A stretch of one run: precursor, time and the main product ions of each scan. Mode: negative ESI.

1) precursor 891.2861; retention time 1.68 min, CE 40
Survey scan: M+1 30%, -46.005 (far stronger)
Intense (40-100%) at m/z 301.0038.
Moderate (10-40%) at m/z 85.0249, 353.6636, 424.2982, 702.2676.

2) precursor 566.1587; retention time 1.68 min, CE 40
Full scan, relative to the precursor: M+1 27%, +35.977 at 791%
Intense (40-100%) at m/z 61.9872.
Moderate (10-40%) at m/z 301.0071.
Faint (0-10%) at m/z 72.9515, 176.1824, 184.1660, 225.1499, 271.7990, 300.9661, 397.8472, 559.5273.

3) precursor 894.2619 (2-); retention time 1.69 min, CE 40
Intense (40-100%) at m/z 301.0046.
Moderate (10-40%) at m/z 147.2730, 160.3468, 195.0831, 300.9626, 710.9897, 785.1811.

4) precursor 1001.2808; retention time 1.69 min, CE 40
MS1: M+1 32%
Intense (40-100%) at m/z 300.9784.
Moderate (10-40%) at m/z 98.9515, 407.2396, 710.3509.

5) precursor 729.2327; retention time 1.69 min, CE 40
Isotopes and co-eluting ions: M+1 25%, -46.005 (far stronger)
Intense (40-100%) at m/z 300.9919.
Moderate (10-40%) at m/z 161.0440, 387.3067, 411.9159, 536.7935, 536.8878.

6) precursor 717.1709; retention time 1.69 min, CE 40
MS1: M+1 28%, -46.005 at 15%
Intense (40-100%) at m/z 87.0081, 301.0036.
Moderate (10-40%) at m/z 213.0036, 300.9616, 497.5573, 709.8335, 711.0213.

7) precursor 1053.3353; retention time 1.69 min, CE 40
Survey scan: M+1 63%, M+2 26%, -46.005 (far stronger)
Intense (40-100%) at m/z 300.9654, 301.0157.
Moderate (10-40%) at m/z 90.8779, 300.9119, 378.4265, 385.1772, 418.1955, 711.1050.

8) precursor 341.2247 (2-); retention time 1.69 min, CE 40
Intense (40-100%) at m/z 59.0126, 71.0126, 89.0232, 179.0553.
Moderate (10-40%) at m/z 101.0232, 113.0233, 119.0339, 161.0445, 213.4203.
Faint (0-10%) at m/z 85.0283, 131.0340, 143.0340.

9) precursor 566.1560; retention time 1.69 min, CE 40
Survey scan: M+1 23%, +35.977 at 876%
Intense (40-100%) at m/z 61.9872, 300.9853.
Moderate (10-40%) at m/z 62.5678.
Faint (0-10%) at m/z 62.5646.

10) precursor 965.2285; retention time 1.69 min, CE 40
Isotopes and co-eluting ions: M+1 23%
Intense (40-100%) at m/z 300.9937.
Moderate (10-40%) at m/z 245.0873, 372.1404, 710.2281, 786.1033.

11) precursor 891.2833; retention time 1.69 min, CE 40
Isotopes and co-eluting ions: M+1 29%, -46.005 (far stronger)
Intense (40-100%) at m/z 300.9831, 710.6706.
Moderate (10-40%) at m/z 448.8697, 851.0436.
Faint (0-10%) at m/z 62.0208.

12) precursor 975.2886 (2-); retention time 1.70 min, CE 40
Intense (40-100%) at m/z 300.9769.
Moderate (10-40%) at m/z 301.0182, 458.7963, 553.2145.

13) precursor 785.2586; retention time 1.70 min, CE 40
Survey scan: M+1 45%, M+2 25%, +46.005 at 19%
Intense (40-100%) at m/z 301.0016.
Moderate (10-40%) at m/z 66.0828, 105.0653, 217.9521, 218.0593, 316.8358, 364.7822, 600.8467.

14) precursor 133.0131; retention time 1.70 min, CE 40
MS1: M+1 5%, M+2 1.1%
Intense (40-100%) at m/z 61.0653, 62.4539, 75.1063, 75.4124, 77.4882, 79.8535, 109.6675.

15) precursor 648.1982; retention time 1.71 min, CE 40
Intense (40-100%) at m/z 300.9854.
Moderate (10-40%) at m/z 82.0290, 126.0196, 131.9025, 144.0305, 152.1366, 167.9255, 580.9662, 609.5406.

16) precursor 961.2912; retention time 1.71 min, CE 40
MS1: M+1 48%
Intense (40-100%) at m/z 300.9888.
Moderate (10-40%) at m/z 128.9181, 487.0882, 709.7879, 779.1284.

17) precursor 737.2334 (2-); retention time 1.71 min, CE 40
Intense (40-100%) at m/z 221.5917, 221.6127, 300.9644, 301.0130, 737.2330.
Moderate (10-40%) at m/z 145.4231, 396.0145, 709.7466, 758.0858, 1426.4125.

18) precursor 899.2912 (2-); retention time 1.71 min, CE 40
Intense (40-100%) at m/z 214.2664.
Moderate (10-40%) at m/z 300.9896, 899.2966.
Faint (0-10%) at m/z 128.1339, 163.9317, 181.4768, 214.0315, 255.4539, 334.5148, 409.5722, 692.3932, 1373.2893, 1524.8068.

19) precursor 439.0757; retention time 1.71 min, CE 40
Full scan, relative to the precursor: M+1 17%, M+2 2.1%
Intense (40-100%) at m/z 96.9598, 96.9693.
Moderate (10-40%) at m/z 78.9579.
Faint (0-10%) at m/z 300.9824.

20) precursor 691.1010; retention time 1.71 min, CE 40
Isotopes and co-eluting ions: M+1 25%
Intense (40-100%) at m/z 100.8692, 115.0023, 133.0139, 187.0381, 301.0006, 645.7651.

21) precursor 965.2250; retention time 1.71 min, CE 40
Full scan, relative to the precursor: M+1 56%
Intense (40-100%) at m/z 300.9930.
Moderate (10-40%) at m/z 85.0417, 109.1376, 118.1328, 204.9589, 212.7591, 692.4811, 710.9161, 742.8102.

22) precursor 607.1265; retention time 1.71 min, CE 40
Intense (40-100%) at m/z 103.0027, 300.9937.
Moderate (10-40%) at m/z 59.0128, 78.9583, 102.9570, 287.0314.

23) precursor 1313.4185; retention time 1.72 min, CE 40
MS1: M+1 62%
Intense (40-100%) at m/z 300.9766, 1313.4275.
Moderate (10-40%) at m/z 111.9330, 300.9186, 301.0364, 439.9141, 714.1848, 818.5760, 943.8351.

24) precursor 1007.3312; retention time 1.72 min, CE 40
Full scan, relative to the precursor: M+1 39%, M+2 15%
Intense (40-100%) at m/z 300.9770, 503.1613.
Moderate (10-40%) at m/z 281.2709, 301.0182, 521.6443, 525.3603, 710.5950.

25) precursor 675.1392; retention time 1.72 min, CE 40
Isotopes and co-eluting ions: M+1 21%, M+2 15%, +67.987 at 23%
Intense (40-100%) at m/z 133.0149, 300.9975.
Moderate (10-40%) at m/z 120.9165, 401.4594.

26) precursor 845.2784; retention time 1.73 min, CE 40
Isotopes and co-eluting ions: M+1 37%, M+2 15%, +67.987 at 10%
Intense (40-100%) at m/z 301.0009.
Moderate (10-40%) at m/z 116.1221, 405.0806, 465.1664, 710.4547.

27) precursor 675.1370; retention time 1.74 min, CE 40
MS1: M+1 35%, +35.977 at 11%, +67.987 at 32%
Intense (40-100%) at m/z 300.9763.
Moderate (10-40%) at m/z 53.9941, 59.0614, 63.0788, 73.9849, 115.0039, 133.0138, 301.0184, 472.1170.

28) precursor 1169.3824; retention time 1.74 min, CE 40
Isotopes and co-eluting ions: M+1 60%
Intense (40-100%) at m/z 217.1385.
Moderate (10-40%) at m/z 130.8363, 300.9826, 494.4057, 665.2184.

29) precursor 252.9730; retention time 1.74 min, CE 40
Intense (40-100%) at m/z 133.0132.
Moderate (10-40%) at m/z 96.9590, 115.0026.
Faint (0-10%) at m/z 71.0127.

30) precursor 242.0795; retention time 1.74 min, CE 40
Intense (40-100%) at m/z 78.9578, 168.0424, 242.0800.
Moderate (10-40%) at m/z 103.9196, 152.9959.
Faint (0-10%) at m/z 153.9029.

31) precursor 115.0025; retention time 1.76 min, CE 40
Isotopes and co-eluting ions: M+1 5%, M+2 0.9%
Intense (40-100%) at m/z 71.0134.
Moderate (10-40%) at m/z 54.4732, 62.4649, 62.4680, 67.1761, 69.3500, 75.1151, 115.0036.

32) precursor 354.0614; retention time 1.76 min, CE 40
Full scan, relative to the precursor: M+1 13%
Intense (40-100%) at m/z 80.9647, 354.0616.
Moderate (10-40%) at m/z 96.9594, 128.0353, 143.0471, 154.9765, 225.0206, 293.2226, 300.9840, 336.0559, 344.9881.
Faint (0-10%) at m/z 118.9505, 125.0296, 310.1433.

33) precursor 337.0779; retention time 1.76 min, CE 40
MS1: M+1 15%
Intense (40-100%) at m/z 337.0783.
Moderate (10-40%) at m/z 113.9964, 174.0182, 277.0617, 300.9735, 301.0159.
Faint (0-10%) at m/z 61.0837, 96.9605, 113.0247, 157.0154, 248.9094.

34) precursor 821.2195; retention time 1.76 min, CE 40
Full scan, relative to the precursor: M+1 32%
Intense (40-100%) at m/z 133.0144, 300.9701, 301.0117.
Moderate (10-40%) at m/z 156.0285, 268.0761, 416.1282.

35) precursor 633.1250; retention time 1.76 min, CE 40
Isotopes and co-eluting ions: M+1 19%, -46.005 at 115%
Intense (40-100%) at m/z 300.9970.
Moderate (10-40%) at m/z 53.0046, 53.0920, 62.4723, 62.4754, 81.9284, 90.2537, 342.4854.

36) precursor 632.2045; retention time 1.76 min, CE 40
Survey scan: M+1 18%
Intense (40-100%) at m/z 128.0355, 300.9703, 301.0136.
Moderate (10-40%) at m/z 207.9046.

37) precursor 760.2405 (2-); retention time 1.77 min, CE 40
Intense (40-100%) at m/z 196.6990, 221.5957, 221.6168, 300.9501, 300.9698, 301.0130, 410.3300, 948.0511.

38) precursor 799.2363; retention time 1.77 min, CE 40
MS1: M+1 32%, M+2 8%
Intense (40-100%) at m/z 115.0032, 133.0142, 219.9630.
Moderate (10-40%) at m/z 111.0618, 150.9130, 565.2065, 574.4989.

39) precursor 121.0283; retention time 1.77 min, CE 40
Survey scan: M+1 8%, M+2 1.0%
Intense (40-100%) at m/z 121.0284.
Faint (0-10%) at m/z 53.7990, 62.4273.

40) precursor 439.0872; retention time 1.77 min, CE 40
Intense (40-100%) at m/z 96.9599, 96.9694.
Moderate (10-40%) at m/z 78.9579, 300.9965.
Faint (0-10%) at m/z 439.0926.

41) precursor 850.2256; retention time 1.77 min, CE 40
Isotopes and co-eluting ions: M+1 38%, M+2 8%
Intense (40-100%) at m/z 300.9939, 373.2028.
Moderate (10-40%) at m/z 203.7738, 214.0692, 275.2237, 359.0661.

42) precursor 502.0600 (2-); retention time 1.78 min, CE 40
Intense (40-100%) at m/z 133.0132, 214.2154.
Moderate (10-40%) at m/z 78.9586, 115.0037, 300.9718, 301.0118, 346.0616, 502.0621.
Faint (0-10%) at m/z 85.0650, 96.7455, 96.9696, 205.5833, 753.1838, 959.6725.

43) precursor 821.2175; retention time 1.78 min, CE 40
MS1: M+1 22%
Intense (40-100%) at m/z 300.9696, 301.0137, 710.2507.
Moderate (10-40%) at m/z 677.3066, 710.1292.

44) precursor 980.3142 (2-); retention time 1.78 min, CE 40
Intense (40-100%) at m/z 216.9857.
Moderate (10-40%) at m/z 138.6183, 215.7742, 223.4052, 255.9370, 300.9916, 835.7725, 957.6976, 1143.3230, 1387.3365.

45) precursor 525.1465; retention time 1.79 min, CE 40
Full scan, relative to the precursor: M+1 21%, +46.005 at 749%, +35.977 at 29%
Intense (40-100%) at m/z 243.0517, 525.1439.
Moderate (10-40%) at m/z 50.0526, 63.9878, 71.0130, 153.0174, 165.0177, 300.9807.

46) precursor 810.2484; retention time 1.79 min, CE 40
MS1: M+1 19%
Intense (40-100%) at m/z 300.9967.
Moderate (10-40%) at m/z 77.8876, 104.1394, 232.1003, 232.7399, 249.9811, 529.0273, 657.7682.

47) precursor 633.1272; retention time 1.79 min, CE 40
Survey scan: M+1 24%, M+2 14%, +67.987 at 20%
Intense (40-100%) at m/z 205.7934, 276.9647, 300.9715, 301.0109, 328.7951, 405.0359, 416.4774, 480.3332, 578.8036.

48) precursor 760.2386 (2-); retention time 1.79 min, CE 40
Intense (40-100%) at m/z 216.2810.
Moderate (10-40%) at m/z 178.4513, 224.6865, 265.9200, 300.9697, 301.0049, 401.4168, 402.7513.

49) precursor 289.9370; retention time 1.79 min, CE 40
Intense (40-100%) at m/z 116.0070, 128.0343, 133.0145, 134.0170.
Moderate (10-40%) at m/z 87.9250, 103.9196, 145.1033, 154.8162, 161.9623, 199.9424, 200.0581, 223.1109, 227.0460.

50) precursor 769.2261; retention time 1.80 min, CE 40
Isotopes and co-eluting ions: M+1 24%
Intense (40-100%) at m/z 300.9910.
Moderate (10-40%) at m/z 102.9851, 300.9336, 656.3249.

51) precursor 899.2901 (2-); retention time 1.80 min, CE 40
Intense (40-100%) at m/z 214.9968.
Moderate (10-40%) at m/z 300.9951, 757.6825.
Faint (0-10%) at m/z 173.2004.

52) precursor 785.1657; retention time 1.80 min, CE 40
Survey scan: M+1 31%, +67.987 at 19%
Intense (40-100%) at m/z 247.2119, 300.9922.
Moderate (10-40%) at m/z 333.1920, 631.4815.

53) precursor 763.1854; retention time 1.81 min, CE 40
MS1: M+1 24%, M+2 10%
Intense (40-100%) at m/z 96.9589.
Moderate (10-40%) at m/z 78.9585, 96.9691, 300.9859.
Faint (0-10%) at m/z 56.0376, 57.9879, 285.6839, 367.7709, 374.3347, 446.1195.

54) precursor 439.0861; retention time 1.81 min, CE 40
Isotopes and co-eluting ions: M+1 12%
Intense (40-100%) at m/z 96.9599, 96.9694.
Moderate (10-40%) at m/z 78.9579, 215.9135.
Faint (0-10%) at m/z 215.9397, 300.9751, 301.0083.

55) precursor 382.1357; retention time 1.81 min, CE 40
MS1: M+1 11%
Intense (40-100%) at m/z 74.0235, 116.0344, 300.9770.
Moderate (10-40%) at m/z 81.0088, 176.1756, 196.7939, 301.0182.

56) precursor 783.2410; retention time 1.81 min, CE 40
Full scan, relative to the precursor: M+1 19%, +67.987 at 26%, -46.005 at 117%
Intense (40-100%) at m/z 215.8773, 215.9042, 301.0067.
Moderate (10-40%) at m/z 135.0395, 300.9697, 346.3495, 723.8174.

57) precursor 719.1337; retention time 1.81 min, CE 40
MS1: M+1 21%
Intense (40-100%) at m/z 301.0056.
Moderate (10-40%) at m/z 58.0696, 94.9310, 175.0245, 300.9429, 300.9645.

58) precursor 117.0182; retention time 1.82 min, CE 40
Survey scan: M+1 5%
Intense (40-100%) at m/z 62.5008, 92.6132.
Moderate (10-40%) at m/z 56.6151, 57.7410, 61.5016, 61.9175, 69.0409.

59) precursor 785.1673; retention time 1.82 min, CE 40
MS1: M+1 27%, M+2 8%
Intense (40-100%) at m/z 96.9595, 300.9818, 301.0217.
Moderate (10-40%) at m/z 709.9452, 730.8326.

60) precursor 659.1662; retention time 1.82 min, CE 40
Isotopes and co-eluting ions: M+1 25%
Intense (40-100%) at m/z 213.7520.
Moderate (10-40%) at m/z 133.0143, 300.9959.
Faint (0-10%) at m/z 124.8882, 136.9857, 162.0705, 272.0360, 529.7209.

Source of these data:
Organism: Triticum aestivum
Acquired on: Thermo Q Exactive HF-X Orbitrap
Extract: 80% methanol
Method: negative polarity, C18
Material: grain
Strain: Zhoumai 22
Sample: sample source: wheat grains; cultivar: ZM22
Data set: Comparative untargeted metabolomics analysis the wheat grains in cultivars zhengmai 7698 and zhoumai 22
